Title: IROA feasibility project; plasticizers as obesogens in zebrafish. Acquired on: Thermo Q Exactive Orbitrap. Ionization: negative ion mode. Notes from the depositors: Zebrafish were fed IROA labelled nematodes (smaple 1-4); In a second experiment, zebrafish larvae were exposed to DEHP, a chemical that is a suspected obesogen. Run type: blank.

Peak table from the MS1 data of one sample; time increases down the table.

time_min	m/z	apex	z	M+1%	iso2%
12.79	235.134	1.2e4	-	-	-
12.79	78.958	1.1e4	-	-	-
12.79	383.241	3.3e4	1	23	-
12.79	321.174	8.8e3	-	-	-
12.80	83.024	7.0e4	-	-	-
12.80	359.083	2.9e4	1	34	20
12.80	239.059	1.1e4	-	-	-
12.80	91.022	6.7e4	-	-	-
12.80	349.055	3.6e4	1	32	54
12.80	297.047	3.4e4	1	28	16
12.80	316.075	2.1e4	-	-	-
12.81	175.072	1.0e4	-	-	-
12.82	183.139	2.3e4	-	-	-
12.82	305.177	1.9e4	1	15	-
12.83	113.017	1.7e4	-	-	-
12.84	94.980	1.7e4	-	-	-
12.84	297.171	1.4e4	-	-	-
12.84	210.077	1.3e4	-	-	-
12.85	335.051	7.1e4	1	20	-
12.85	313.239	9.2e3	-	-	-
12.86	92.007	8.0e4	-	-	-
12.86	238.072	1.3e4	-	-	-
12.87	90.998	2.6e4	-	-	-
12.87	112.979	1.8e4	-	-	-
12.88	277.144	1.2e4	-	-	-
12.89	179.107	1.0e4	-	-	-
12.89	377.161	9.3e3	-	-	-
12.90	112.998	5.6e4	-	-	-
12.91	249.149	7.9e4	1	17	-
12.92	364.877	1.1e4	-	-	-
12.92	229.181	9.2e3	-	-	-
12.93	312.172	2.5e4	-	-	-
12.93	315.196	8.9e3	-	-	-
12.95	313.239	9.3e3	-	-	-
12.96	112.989	5.7e4	-	-	-
12.96	179.108	9.0e3	-	-	-
12.96	194.082	1.8e4	-	-	-
12.97	351.230	3.9e4	1	21	31
12.97	451.230	2.9e4	1	25	-
12.97	373.213	1.9e4	1	13	28
12.97	519.216	9.5e3	-	-	-
12.98	285.206	3.5e4	1	16	-
12.98	277.144	1.4e4	-	-	-
12.98	132.057	9.5e3	-	-	-
12.98	220.853	9.2e3	-	-	-
12.99	112.998	6.1e4	-	-	-
13.00	220.147	1.9e4	-	-	-
13.00	363.144	1.9e4	1	14	-
13.01	353.200	7.6e4	1	17	-
13.02	243.196	4.6e4	1	13	-
13.04	112.989	4.8e4	-	-	-
13.05	219.099	9.2e3	-	-	-
13.05	488.895	8.6e3	-	-	-
13.06	194.082	1.1e4	-	-	-
13.08	397.225	3.5e4	1	23	-
13.09	112.998	5.9e4	-	-	-
13.09	112.989	4.8e4	-	-	-
13.09	103.976	1.3e4	-	-	-
13.09	235.134	1.1e4	-	-	-
13.10	270.134	1.5e4	-	-	-
13.10	233.155	4.2e4	1	18	-
13.10	83.036	1.9e4	-	-	-
13.10	239.059	9.6e3	-	-	-
13.11	313.239	3.3e4	1	25	-
13.11	441.253	1.7e4	1	16	-
13.11	421.227	4.0e4	1	26	-
13.11	94.924	1.4e4	-	-	-
13.14	361.163	7.9e4	1	18	-
13.14	219.893	1.1e4	-	-	-
13.14	271.228	2.4e4	1	22	-
13.14	429.151	1.5e4	1	17	-
13.14	339.181	1.3e4	-	-	-
13.15	329.153	1.0e4	-	-	-
13.15	198.894	8.7e3	-	-	-
13.17	228.994	1.0e4	-	-	-
13.17	265.180	9.3e3	-	-	-
13.17	269.131	7.4e4	-	-	-
13.17	630.885	1.1e4	-	-	-
13.19	371.245	1.8e4	1	31	-
13.19	78.958	1.1e4	-	-	-
13.20	266.104	2.7e4	1	20	-
13.20	223.134	3.1e4	-	-	-
13.22	444.892	8.7e3	-	-	-
13.22	82.971	1.6e4	-	-	-
13.23	239.059	1.1e4	-	-	-
13.24	112.998	5.8e4	-	-	-
13.24	93.008	3.7e4	-	-	-
13.24	94.980	1.9e4	-	-	-
13.24	481.144	1.9e4	1	27	-
13.24	549.131	1.3e4	-	-	-
13.25	413.156	3.5e4	1	23	-
13.25	367.151	2.6e4	1	20	-
13.25	403.128	1.1e4	-	-	-
13.26	92.007	7.9e4	-	-	-
13.26	347.200	1.3e4	-	-	-
13.27	239.069	5.5e4	1	14	-
13.27	112.989	5.5e4	-	-	-
13.27	313.239	4.1e4	-	-	-
13.27	191.108	8.7e3	-	-	-
13.29	314.242	1.0e4	-	-	-
13.30	229.181	9.3e3	-	-	-
13.32	271.228	3.3e4	1	26	-
13.32	829.574	2.3e4	-	-	-
13.34	93.008	3.3e4	-	-	-
13.34	311.222	1.2e4	-	-	-
13.35	829.582	2.4e4	-	-	-
13.35	239.128	8.9e3	-	-	-
13.38	249.149	1.4e4	-	-	-
13.39	112.998	6.1e4	-	-	-
13.43	393.172	8.7e3	-	-	-
13.44	326.188	2.4e4	-	-	-
13.45	93.008	3.2e4	-	-	-
13.45	299.223	2.1e4	-	-	-
13.47	313.239	1.1e4	-	-	-
13.47	93.007	3.2e4	-	-	-
13.48	87.008	2.0e4	-	-	-
13.48	140.986	7.9e4	-	-	-
13.49	82.971	1.6e4	-	-	-
13.49	311.975	1.2e4	-	-	-
13.49	243.160	9.9e3	-	-	-
13.49	194.988	9.1e3	-	-	-
13.50	112.998	5.4e4	-	-	-
13.50	271.228	2.0e4	1	31	-
13.51	269.212	1.5e4	-	-	-
13.51	555.217	1.4e4	1	18	-
13.51	416.338	8.9e3	-	-	-
13.52	219.893	9.6e3	-	-	-
13.54	93.008	3.5e4	-	-	-
13.54	361.165	1.1e4	-	-	-
13.54	112.989	5.6e4	-	-	-
13.55	345.133	8.0e4	1	20	-
13.55	413.118	1.4e4	-	-	-
13.55	335.104	8.8e3	-	-	-
13.56	113.017	1.8e4	-	-	-
13.57	221.154	2.6e4	1	18	-
13.57	224.141	2.4e4	-	-	-
13.58	578.868	1.6e4	-	-	-
13.58	327.198	1.3e4	-	-	-
13.58	225.149	9.4e3	-	-	-
13.59	113.111	9.6e3	-	-	-
13.60	78.958	1.0e4	-	-	-
13.61	247.134	1.8e4	1	17	-
13.61	198.894	8.7e3	-	-	-
13.62	229.009	2.3e4	-	-	-
13.62	93.008	3.4e4	-	-	-
13.62	257.212	1.1e4	-	-	-
13.63	92.007	7.5e4	-	-	-
13.63	269.212	2.6e4	1	10	-
13.63	271.228	2.3e4	1	22	-
13.63	239.068	1.0e4	-	-	-
13.64	233.114	9.1e3	-	-	-
13.65	259.036	7.5e4	1	17	-
13.66	94.924	1.5e4	-	-	-
13.67	93.008	4.0e4	-	-	-
13.68	208.098	1.9e4	-	-	-
13.69	180.840	8.9e3	-	-	-
13.69	92.007	7.6e4	-	-	-
13.69	282.098	1.8e4	-	-	-
13.69	311.222	1.1e4	-	-	-
13.70	92.928	2.1e4	-	-	-
13.70	256.098	2.1e4	-	-	-
13.70	313.239	2.3e4	1	30	-
13.71	125.036	9.1e3	-	-	-
13.72	92.007	7.4e4	-	-	-
13.72	253.083	9.6e3	-	-	-
13.73	568.839	9.1e3	-	-	-
13.74	512.879	9.3e3	-	-	-
13.74	419.302	1.9e4	1	33	-
13.75	219.893	1.1e4	-	-	-
13.75	83.036	2.1e4	-	-	-
13.76	92.007	8.1e4	-	-	-
13.76	101.980	1.1e4	-	-	-
13.77	297.244	1.1e4	-	-	-
13.78	271.228	3.3e4	1	16	-
13.79	222.077	2.4e4	-	-	-
13.81	896.558	9.1e3	-	-	-
13.82	646.858	1.0e4	-	-	-
13.82	337.205	4.4e4	1	23	-
13.85	269.212	1.9e4	-	-	-
13.85	82.971	1.3e4	-	-	-
13.85	94.924	1.7e4	-	-	-
13.86	285.243	1.6e4	-	-	-
13.86	630.885	9.6e3	-	-	-
13.87	277.181	1.4e4	-	-	-
13.88	419.303	2.0e4	1	29	-
13.89	107.044	9.5e3	-	-	-
13.90	166.040	8.1e4	1	8	-
13.90	211.046	4.6e4	1	14	-
13.90	433.103	3.0e4	1	41	25
13.90	387.098	2.4e4	1	42	25
13.90	149.009	2.0e4	-	-	-
13.91	167.037	6.4e4	-	-	-
13.91	423.074	6.4e4	1	36	53
13.92	339.199	4.4e4	-	-	-
13.92	297.244	3.7e4	1	21	-
13.92	313.239	2.6e4	1	28	-
13.92	243.196	2.1e4	-	-	-
13.93	82.971	1.3e4	-	-	-
13.93	233.155	3.3e4	1	16	-
13.93	269.213	1.2e4	-	-	-
13.94	381.232	3.7e4	1	20	-
13.94	340.202	1.3e4	-	-	-
13.94	219.893	8.7e3	-	-	-
13.96	255.197	1.1e4	-	-	-
13.96	271.228	3.5e4	1	22	-
13.97	93.008	3.5e4	-	-	-
13.98	257.131	7.2e4	1	17	31
13.98	267.160	1.1e4	-	-	-
13.98	366.874	1.1e4	-	-	-
13.98	896.571	9.1e3	-	-	-
13.98	112.989	5.5e4	-	-	-
13.98	82.971	1.5e4	-	-	-
13.98	126.905	9.5e3	-	-	-
13.99	112.998	5.7e4	-	-	-
13.99	425.257	1.9e4	1	15	-
14.00	307.194	2.6e4	1	11	-
14.00	241.180	1.1e4	-	-	-
14.00	512.879	9.3e3	-	-	-
14.01	469.283	8.7e3	-	-	-
14.02	291.159	3.3e4	1	21	-
14.02	92.007	7.8e4	-	-	-
14.04	269.212	1.8e4	-	-	-
14.05	314.079	1.2e4	-	-	-
14.05	421.223	9.0e3	-	-	-
14.05	297.244	2.0e4	1	15	-
14.05	285.243	1.6e4	-	-	-
14.05	82.971	1.5e4	-	-	-
14.05	267.196	1.1e4	-	-	-
14.06	719.150	1.1e4	-	-	-
14.06	90.998	2.5e4	-	-	-
14.07	208.146	1.3e4	-	-	-
14.07	207.139	2.3e4	-	-	-
14.07	730.177	1.1e4	-	-	-
14.08	729.177	1.3e4	-	-	-
14.08	233.155	1.0e4	-	-	-
14.11	112.998	5.3e4	-	-	-
14.11	95.025	8.8e3	-	-	-
14.12	93.008	3.3e4	-	-	-
14.14	293.213	1.3e4	-	-	-
14.14	297.244	1.2e4	-	-	-
14.14	115.015	1.0e4	-	-	-
14.14	247.171	3.7e4	1	25	-
14.15	429.193	1.4e4	-	-	-
14.16	92.007	7.2e4	-	-	-
14.16	120.996	5.5e4	-	-	-
14.16	829.584	5.0e4	-	-	-
14.16	300.262	1.2e4	-	-	-
14.17	90.998	2.3e4	-	-	-
14.17	269.212	2.1e4	1	20	-
14.17	94.924	1.5e4	-	-	-
14.19	285.243	1.4e4	-	-	-
14.20	271.228	7.5e4	1	18	-
14.20	291.159	2.5e4	1	20	-
14.21	94.924	1.5e4	-	-	-
14.21	277.180	1.4e4	-	-	-
14.23	91.030	3.2e4	-	-	-
14.24	82.971	1.4e4	-	-	-
14.24	92.007	6.8e4	-	-	-
14.24	265.127	2.7e4	1	24	-
14.27	239.059	5.8e4	-	-	-
14.27	339.199	3.0e4	1	25	-
14.27	367.247	1.2e4	-	-	-
14.28	351.221	2.0e4	1	23	-
14.31	92.007	7.0e4	-	-	-
14.32	293.213	1.2e4	-	-	-
14.32	269.212	2.4e4	1	24	-
14.34	829.582	5.8e4	-	-	-
14.34	219.893	9.1e3	-	-	-
14.35	83.036	2.0e4	-	-	-
14.35	367.247	1.0e4	-	-	-
14.37	92.007	6.9e4	-	-	-
14.37	291.159	2.5e4	-	-	-
14.38	395.246	1.5e4	-	-	-
14.39	327.253	1.1e4	-	-	-
14.40	82.971	1.5e4	-	-	-
14.40	277.144	1.0e4	-	-	-
14.40	112.989	4.3e4	-	-	-
14.43	90.999	2.3e4	-	-	-
14.44	144.943	1.2e4	-	-	-
14.45	367.247	3.8e4	1	25	-
14.46	91.030	3.2e4	-	-	-
14.46	435.235	1.1e4	-	-	-
14.46	372.312	1.0e4	-	-	-
14.46	93.007	2.8e4	-	-	-
14.47	321.209	2.8e4	1	17	-
14.50	295.228	1.1e4	-	-	-
14.51	286.943	3.5e4	1	15	97
14.51	257.211	1.3e4	-	-	-
14.51	290.938	9.7e3	-	-	-
14.52	146.923	2.0e4	-	-	-
14.53	269.212	2.4e4	1	21	-
14.54	92.007	6.9e4	-	-	-
14.54	305.177	1.9e4	-	-	-
14.54	95.025	8.9e3	-	-	-
14.56	92.007	6.1e4	-	-	-
14.56	249.186	3.9e4	1	20	-
14.57	188.933	1.4e4	-	-	-
14.57	283.227	1.1e4	-	-	-
14.57	372.312	9.6e3	-	-	-
14.58	435.236	1.1e4	-	-	-
14.59	367.247	3.7e4	1	25	-
14.59	255.197	8.7e3	-	-	-
14.59	199.170	1.1e4	-	-	-
14.60	83.024	8.2e4	-	-	-
14.61	85.004	6.2e4	-	-	-
14.61	295.228	4.1e4	1	21	-
14.61	92.007	6.7e4	-	-	-
14.61	277.144	6.7e4	1	19	-
14.61	345.133	1.0e4	-	-	-
14.65	459.164	2.4e4	1	31	-
14.65	535.179	1.5e4	1	36	-
14.66	112.998	5.0e4	-	-	-
14.67	205.160	1.1e4	-	-	-
14.68	102.949	2.3e4	-	-	-
14.68	258.916	2.3e4	-	-	-
14.68	840.581	9.2e3	1	30	-
14.68	299.200	1.4e4	-	-	-
14.69	297.244	3.9e4	-	-	-
14.69	333.221	1.2e4	-	-	-
14.70	93.008	3.3e4	-	-	-
14.70	283.227	1.1e4	-	-	-
14.72	291.159	9.1e3	-	-	-
14.73	240.910	1.4e4	-	-	-
14.73	299.260	7.5e4	1	20	-
14.73	444.892	9.7e3	-	-	-
14.73	171.020	9.6e3	-	-	-
14.74	295.228	1.5e4	-	-	-
14.75	868.184	8.8e3	-	-	-
14.76	535.164	1.7e4	1	41	-
14.76	148.052	1.0e4	-	-	-
14.76	316.874	9.8e3	-	-	-
14.77	297.186	2.4e4	1	33	-
14.77	148.919	9.0e3	-	-	-
14.78	93.008	3.2e4	-	-	-
14.78	869.180	1.1e4	1	53	-
14.79	501.210	1.1e4	-	-	-
14.79	192.928	1.6e4	-	-	-
14.79	230.882	1.4e4	-	-	-
14.80	333.221	9.8e3	-	-	-
14.81	829.584	6.5e4	-	-	-
14.81	269.213	3.1e4	1	16	-
14.81	91.022	1.7e4	-	-	-
14.82	497.092	4.7e4	1	39	67
14.82	877.220	1.7e4	1	69	-
14.82	507.122	4.0e4	1	51	30
14.82	285.065	2.6e4	1	21	-
14.82	224.027	2.4e4	-	-	-
14.82	211.046	2.1e4	-	-	-
14.82	225.025	1.7e4	-	-	-
14.82	149.009	8.9e3	-	-	-
14.83	91.030	4.1e4	-	-	-
14.83	166.040	2.7e4	1	14	-
14.83	345.185	5.9e4	1	35	-
14.83	896.559	1.4e4	-	-	-
14.83	790.561	9.8e3	-	-	-
14.84	92.007	6.9e4	-	-	-
14.84	94.924	1.8e4	-	-	-
14.84	381.161	8.6e3	-	-	-
14.84	311.201	6.5e4	1	22	-
14.85	829.573	6.1e4	-	-	-
14.85	869.192	9.2e3	-	-	-
14.86	341.269	8.7e3	-	-	-
14.86	803.561	7.3e4	-	-	-
14.87	879.218	1.1e4	-	-	-
14.88	90.998	2.1e4	-	-	-
14.89	299.259	3.3e4	1	24	-
14.89	137.024	8.7e3	-	-	-
14.90	394.889	1.8e4	-	-	-
14.91	93.020	8.8e3	-	-	-
14.91	829.584	7.1e4	-	-	-
14.92	870.544	1.6e4	-	-	-
14.93	329.233	9.3e3	-	-	-
14.94	126.881	2.4e4	-	-	-
14.94	826.557	1.4e4	-	-	-
14.96	249.149	3.5e4	1	19	-
14.96	804.567	2.4e4	-	-	-
14.97	297.244	5.8e4	1	20	-
14.97	90.998	2.0e4	-	-	-
14.97	501.206	1.0e4	-	-	-
14.98	830.582	2.7e4	-	-	-
14.98	222.850	1.6e4	-	-	-
14.98	896.558	1.5e4	-	-	-
15.00	160.842	4.9e4	-	-	-
15.00	92.007	6.1e4	-	-	-
15.00	162.839	5.1e4	-	-	-
15.01	481.104	1.7e4	-	-	-
15.01	163.063	1.3e4	-	-	-
15.03	731.030	1.3e4	1	37	-
15.03	758.048	4.0e4	1	50	23
15.03	170.871	3.8e4	-	-	-
15.03	741.058	2.5e4	1	43	-
15.03	171.020	9.7e3	-	-	-
15.05	264.161	1.5e4	-	-	-
15.05	925.381	1.3e4	-	-	-
15.06	92.007	6.4e4	-	-	-
15.06	191.931	9.0e3	-	-	-
15.06	93.007	2.7e4	-	-	-
15.06	339.291	1.2e4	-	-	-
15.07	816.572	9.4e3	-	-	-
15.08	107.025	9.8e3	-	-	-
